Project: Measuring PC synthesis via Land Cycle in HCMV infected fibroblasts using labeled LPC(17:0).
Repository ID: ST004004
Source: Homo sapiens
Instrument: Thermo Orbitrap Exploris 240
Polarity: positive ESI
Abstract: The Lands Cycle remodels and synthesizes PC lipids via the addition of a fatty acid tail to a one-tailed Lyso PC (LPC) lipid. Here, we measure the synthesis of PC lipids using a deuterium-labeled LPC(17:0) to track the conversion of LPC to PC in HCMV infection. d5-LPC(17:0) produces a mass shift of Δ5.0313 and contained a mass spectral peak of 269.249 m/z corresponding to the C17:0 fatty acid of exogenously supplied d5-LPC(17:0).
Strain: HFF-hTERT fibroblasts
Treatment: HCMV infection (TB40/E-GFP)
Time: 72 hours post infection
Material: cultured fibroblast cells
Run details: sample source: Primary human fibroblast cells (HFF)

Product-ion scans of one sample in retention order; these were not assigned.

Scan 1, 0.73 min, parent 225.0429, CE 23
183.0504  18,
187.9854  16,
225.0427  100

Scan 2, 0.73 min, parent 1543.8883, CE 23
164.5330  34,
186.8352  39,
192.4986  42,
228.9684  100,
327.4309  39,
475.0551  36,
843.8580  35,
1260.9949  47,
1272.3018  48

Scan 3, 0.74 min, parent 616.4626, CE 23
71.0579  60,
88.1132  61,
136.1107  61,
172.1631  60,
183.7780  62,
202.0658  100,
221.0267  61,
228.9693  91,
289.9819  66,
347.6641  64,
367.7281  62,
601.1272  66

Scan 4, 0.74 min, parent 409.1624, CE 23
91.9232  13,
117.0061  13,
164.1021  14,
186.8579  12,
192.1418  14,
228.9705  100,
325.2720  13,
409.1624  49

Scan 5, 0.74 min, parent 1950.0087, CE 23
200.3267  13,
202.0889  18,
228.9657  100,
232.0520  14,
414.8593  11,
424.6739  12,
622.6356  12,
876.2407  12,
1346.3704  14

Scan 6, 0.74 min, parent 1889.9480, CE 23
202.0891  100,
325.5467  56,
416.0913  52,
717.3286  68,
984.0531  60

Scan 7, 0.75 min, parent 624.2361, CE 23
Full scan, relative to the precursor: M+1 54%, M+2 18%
110.0154  47,
151.0611  48,
202.0890  100,
237.8306  47,
374.0064  49,
476.9946  53,
592.0197  54

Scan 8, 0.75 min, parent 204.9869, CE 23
88.9784  15,
120.8528  9,
204.9870  100

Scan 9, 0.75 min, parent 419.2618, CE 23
63.9817  78,
84.0922  74,
101.0260  76,
193.0480  92,
255.1832  75,
413.2295  100

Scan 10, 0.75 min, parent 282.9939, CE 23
73.0132  17,
76.9749  18,
95.1009  17,
202.0780  100

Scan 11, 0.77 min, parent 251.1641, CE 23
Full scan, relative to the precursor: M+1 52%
67.8889  13,
75.9794  12,
135.0806  36,
202.0781  69,
228.9661  100,
230.7853  12,
241.0063  12,
251.1642  60

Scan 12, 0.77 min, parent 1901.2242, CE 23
178.3713  34,
179.6346  34,
202.0782  100,
228.9675  37,
300.7157  31,
392.6016  36,
483.7143  34,
520.7872  33,
758.8105  36,
768.6996  35,
1258.0605  36,
1757.6613  35

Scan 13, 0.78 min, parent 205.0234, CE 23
79.0244  8,
84.9599  8,
88.9783  13,
151.1599  9,
176.9926  7,
202.0775  43,
205.0235  100

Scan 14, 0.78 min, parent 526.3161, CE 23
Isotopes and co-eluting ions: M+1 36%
97.9285  14,
202.0778  100,
228.9725  17,
470.9418  16,
507.9494  17

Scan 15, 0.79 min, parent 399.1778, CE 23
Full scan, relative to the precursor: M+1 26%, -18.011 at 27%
202.0772  14,
228.9697  2,
299.8449  2,
306.8727  2,
307.8420  3,
384.2240  2,
399.1777  100

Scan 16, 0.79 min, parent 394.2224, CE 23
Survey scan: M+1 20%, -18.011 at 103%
135.1381  13,
197.7990  16,
202.0777  100,
221.1791  13,
227.2043  14

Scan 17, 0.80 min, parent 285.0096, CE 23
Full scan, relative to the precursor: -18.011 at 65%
78.9606  14,
176.8241  15,
202.0778  100,
203.0829  14,
205.2521  17,
226.0556  16,
283.2729  16

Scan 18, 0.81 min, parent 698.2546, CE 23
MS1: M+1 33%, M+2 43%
88.9782  82,
109.1501  81,
239.0950  75,
369.1235  100,
442.9416  91,
457.7577  73,
468.4687  82,
546.3743  75

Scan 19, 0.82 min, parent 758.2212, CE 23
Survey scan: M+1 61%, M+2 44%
149.0450  13,
167.0554  6,
221.0847  11,
225.0434  8,
228.9624  17,
239.0954  22,
281.0506  36,
299.0617  100,
341.0176  10,
355.0704  43,
359.0279  32,
415.0363  36,
429.0888  53,
503.1074  58

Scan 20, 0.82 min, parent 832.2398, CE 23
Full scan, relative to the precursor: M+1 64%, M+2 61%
90.9274  10,
107.9669  10,
221.0845  12,
224.9587  9,
239.0951  19,
249.7595  10,
281.0515  11,
299.0619  32,
355.0696  100,
359.0319  15,
415.0370  15,
429.0881  17,
623.4826  9,
673.9444  10

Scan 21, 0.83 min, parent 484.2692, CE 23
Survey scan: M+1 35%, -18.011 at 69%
228.9659  67,
272.1782  31,
372.3593  36,
438.8429  31,
467.5004  31,
484.2756  100

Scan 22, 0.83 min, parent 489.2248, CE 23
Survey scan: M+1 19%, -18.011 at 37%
68.0370  6,
88.0139  6,
202.1544  6,
228.9652  10,
489.2248  100

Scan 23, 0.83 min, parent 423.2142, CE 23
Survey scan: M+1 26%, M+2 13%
80.8686  5,
139.8777  5,
202.0890  10,
228.9574  6,
228.9697  9,
423.2139  100

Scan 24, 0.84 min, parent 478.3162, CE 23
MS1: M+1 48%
76.0599  39,
125.0751  45,
189.8033  49,
202.0656  100,
267.7637  43,
299.2811  43

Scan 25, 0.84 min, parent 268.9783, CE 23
56.5861  96,
65.1889  82,
66.5472  88,
77.1133  95,
108.1343  87,
111.4609  97,
111.4658  92,
117.3733  96,
200.0464  100,
264.3945  74

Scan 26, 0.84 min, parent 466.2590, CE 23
69.9300  57,
78.9548  56,
102.1138  57,
114.8392  58,
138.9382  61,
228.9641  100,
297.1718  51,
319.2576  56,
350.0948  58

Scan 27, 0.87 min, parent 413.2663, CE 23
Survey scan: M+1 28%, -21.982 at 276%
103.0880  13,
163.1923  14,
297.7725  11,
413.2663  100

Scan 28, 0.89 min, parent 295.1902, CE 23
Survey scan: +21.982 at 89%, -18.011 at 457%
53.9296  60,
54.4264  59,
57.2093  64,
70.4635  67,
72.4940  61,
103.4637  62,
138.5157  69,
164.9206  65,
207.7018  56,
228.9705  100

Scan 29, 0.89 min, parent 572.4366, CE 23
202.0658  100,
202.0890  99,
228.9677  60,
235.8148  60,
248.2056  59,
473.4444  58

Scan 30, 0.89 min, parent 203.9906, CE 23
93.9961  13,
153.0023  12,
171.7932  13,
179.7912  15,
203.9907  100

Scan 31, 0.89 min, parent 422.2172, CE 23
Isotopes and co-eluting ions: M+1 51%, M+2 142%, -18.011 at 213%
68.0667  100,
84.0375  83,
85.9733  93,
127.0928  85,
192.8546  83

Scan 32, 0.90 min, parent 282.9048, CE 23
55.6947  48,
68.4534  49,
88.2543  49,
88.6414  43,
89.8589  48,
101.6714  47,
102.1572  52,
114.5773  47,
117.3513  48,
118.5932  51,
202.0658  100,
228.9621  68

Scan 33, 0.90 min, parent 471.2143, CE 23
78.0239  13,
79.0505  15,
83.8928  17,
130.1007  14,
163.0579  15,
170.8659  15,
178.1371  14,
228.9646  29,
356.9154  16,
467.4791  14,
471.2153  100

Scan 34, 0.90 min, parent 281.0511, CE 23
100.0257  28,
228.9612  89,
281.0520  100

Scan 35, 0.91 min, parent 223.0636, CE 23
109.9852  13,
192.9993  14,
202.0889  30,
223.0638  100

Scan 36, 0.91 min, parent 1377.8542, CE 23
164.8148  55,
217.9903  70,
228.9598  100,
228.9713  68,
332.8441  58,
730.6368  64,
1339.2048  80

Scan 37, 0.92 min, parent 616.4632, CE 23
68.9762  60,
128.8569  60,
133.0860  59,
146.9626  64,
190.1203  59,
228.9683  100,
327.9015  55

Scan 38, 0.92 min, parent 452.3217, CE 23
61.9627  11,
109.0937  13,
142.0678  13,
202.0890  24,
228.9658  100,
235.9240  12,
244.1933  12,
265.7125  13,
360.9481  13

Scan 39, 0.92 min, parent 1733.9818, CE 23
166.9643  86,
173.8361  83,
176.2990  86,
272.1194  80,
284.4592  88,
562.8184  92,
627.2812  92,
820.3115  100,
970.6328  81

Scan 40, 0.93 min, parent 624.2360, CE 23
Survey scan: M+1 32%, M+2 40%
77.9468  65,
86.8898  60,
136.1644  76,
181.0197  54,
228.9626  100

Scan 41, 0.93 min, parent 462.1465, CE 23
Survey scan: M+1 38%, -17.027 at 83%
96.9465  96,
107.1234  93,
143.8474  96,
253.2530  93,
318.3562  100,
352.2222  83,
437.7690  90

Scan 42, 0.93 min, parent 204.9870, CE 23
88.9782  24,
115.0069  11,
202.0657  17,
204.9872  100

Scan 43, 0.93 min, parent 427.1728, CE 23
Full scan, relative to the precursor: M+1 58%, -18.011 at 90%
51.4016  16,
52.7547  17,
63.1730  15,
64.5857  13,
71.7530  15,
72.1558  13,
79.5938  18,
87.1871  15,
109.3913  15,
150.5620  15,
287.4276  16,
333.8714  15,
394.8716  14,
427.1731  100

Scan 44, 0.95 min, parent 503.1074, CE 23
55.8917  39,
80.8928  42,
106.8921  30,
149.0447  34,
179.9074  31,
185.8778  32,
247.1568  31,
281.0511  31,
299.0627  100

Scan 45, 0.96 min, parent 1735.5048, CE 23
228.9675  100,
298.4001  47,
307.8856  55,
396.8554  50,
646.0305  47,
970.8713  66,
1073.2466  52,
1359.6798  54,
1564.8257  63

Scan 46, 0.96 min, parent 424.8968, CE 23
53.0112  17,
88.9282  15,
129.1557  17,
142.0675  18,
200.8343  15,
228.9603  100,
228.9758  38,
302.3437  14,
421.4165  18

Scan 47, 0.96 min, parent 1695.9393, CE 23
176.7820  86,
180.9976  73,
193.0561  85,
228.9654  100,
322.3464  92,
366.6509  78,
423.5756  80,
543.4245  78,
598.6925  80,
674.0180  81,
711.2174  71

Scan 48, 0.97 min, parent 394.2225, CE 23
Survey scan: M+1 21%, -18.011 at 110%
87.0360  52,
88.9779  75,
228.9646  100,
293.3071  47

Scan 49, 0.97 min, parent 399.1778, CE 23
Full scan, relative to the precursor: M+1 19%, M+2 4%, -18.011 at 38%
94.9001  2,
123.9107  3,
228.9618  3,
229.1923  2,
300.2845  2,
399.1775  100

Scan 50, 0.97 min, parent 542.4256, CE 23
110.0384  12,
127.9250  12,
195.7653  11,
228.9660  100

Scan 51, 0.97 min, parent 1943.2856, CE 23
228.9683  95,
245.1982  90,
305.9484  75,
332.4203  85,
351.7425  100,
405.1577  83,
464.3970  71,
473.0573  98,
650.0324  97,
687.6895  83,
931.2397  86

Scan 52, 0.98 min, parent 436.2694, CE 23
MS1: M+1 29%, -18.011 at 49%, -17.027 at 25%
54.9306  50,
69.9791  57,
151.0187  52,
159.9156  62,
199.0488  52,
228.9621  100,
265.0220  56,
270.0531  53,
304.7694  48,
329.2409  62

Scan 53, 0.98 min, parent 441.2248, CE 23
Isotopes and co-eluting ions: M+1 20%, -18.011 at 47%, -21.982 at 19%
83.0874  3,
182.9070  4,
210.8260  3,
228.9674  8,
254.9478  3,
441.2244  100

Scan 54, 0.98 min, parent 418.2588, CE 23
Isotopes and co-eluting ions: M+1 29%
113.9451  45,
228.9615  100,
228.9734  58,
265.0070  42,
307.3518  47

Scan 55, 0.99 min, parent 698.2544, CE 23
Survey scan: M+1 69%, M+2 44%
228.1839  68,
228.9685  68,
295.1039  100,
323.1488  66

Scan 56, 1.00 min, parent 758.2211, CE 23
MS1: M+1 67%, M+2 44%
149.0453  9,
167.0556  16,
221.0847  20,
225.0424  12,
228.9692  8,
239.0952  16,
281.0509  40,
299.0615  100,
355.0695  47,
359.0291  42,
415.0357  44,
429.0883  68,
503.1067  61,
758.2221  7

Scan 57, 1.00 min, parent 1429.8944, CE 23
228.9619  100,
237.7576  13,
252.1414  13,
318.0453  17,
363.2645  14,
546.5556  14,
844.5490  15,
848.3673  13,
850.4111  14,
964.3499  14,
1383.0055  17

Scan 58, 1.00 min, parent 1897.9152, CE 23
362.8204  100,
524.6668  85,
617.2469  83,
813.5215  93,
1190.0187  96,
1313.8643  99,
1631.6637  99

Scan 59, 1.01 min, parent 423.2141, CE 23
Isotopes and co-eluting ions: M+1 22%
104.9185  6,
105.1276  7,
206.9081  5,
228.9661  14,
334.7369  6,
397.4461  6,
423.2138  100

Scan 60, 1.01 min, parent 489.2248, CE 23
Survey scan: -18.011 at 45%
132.0095  8,
151.8267  6,
228.9694  6,
247.1457  6,
275.0788  6,
415.9562  7,
489.2253  100
